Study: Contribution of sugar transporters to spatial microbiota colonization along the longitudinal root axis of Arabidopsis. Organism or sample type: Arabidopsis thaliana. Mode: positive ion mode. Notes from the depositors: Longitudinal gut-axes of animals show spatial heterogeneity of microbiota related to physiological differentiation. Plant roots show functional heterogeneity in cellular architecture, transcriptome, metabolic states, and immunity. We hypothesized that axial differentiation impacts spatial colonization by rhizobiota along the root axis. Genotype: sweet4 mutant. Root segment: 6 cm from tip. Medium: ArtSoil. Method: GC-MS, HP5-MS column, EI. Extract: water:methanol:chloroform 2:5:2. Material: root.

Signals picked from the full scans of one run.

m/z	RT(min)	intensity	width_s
145.0	5.35	2.1e3	2
91.0	5.35	1.2e4	4
112.0	5.35	3.9e3	1
220.1	5.35	3.4e3	1
198.0	5.35	3.1e3	1
228.0	5.35	1.7e3	1
170.0	5.38	1.6e3	1
156.0	5.38	1.2e4	1
125.0	5.38	1.2e4	1
216.0	5.38	1.1e4	1
96.0	5.38	9.4e3	1
137.0	5.38	9.1e3	1
61.0	5.38	8.0e3	2
105.0	5.38	8.0e3	2
87.0	5.38	7.4e3	2
124.0	5.38	5.7e3	1
231.1	5.38	4.3e3	1
102.0	5.38	4.2e3	2
111.0	5.38	3.8e3	2
181.0	5.38	3.6e3	1
83.0	5.38	3.0e3	2
122.0	5.38	1.5e3	2
93.9	5.38	1.3e3	1
117.0	5.38	7.5e3	4
121.0	5.38	2.5e3	2
228.0	5.39	1.6e3	1
150.0	5.40	4.0e3	3
101.0	5.40	5.3e3	9
66.9	5.40	4.6e3	2
115.0	5.40	4.2e3	4
250.9	5.41	2.8e3	1
249.0	5.42	7.7e3	1
189.0	5.42	7.6e3	1
177.0	5.42	3.9e3	1
189.9	5.42	2.8e3	1
94.9	5.42	2.4e3	2
247.1	5.42	2.1e3	1
145.0	5.42	1.9e3	3
179.0	5.42	1.4e3	1
234.9	5.42	1.3e3	1
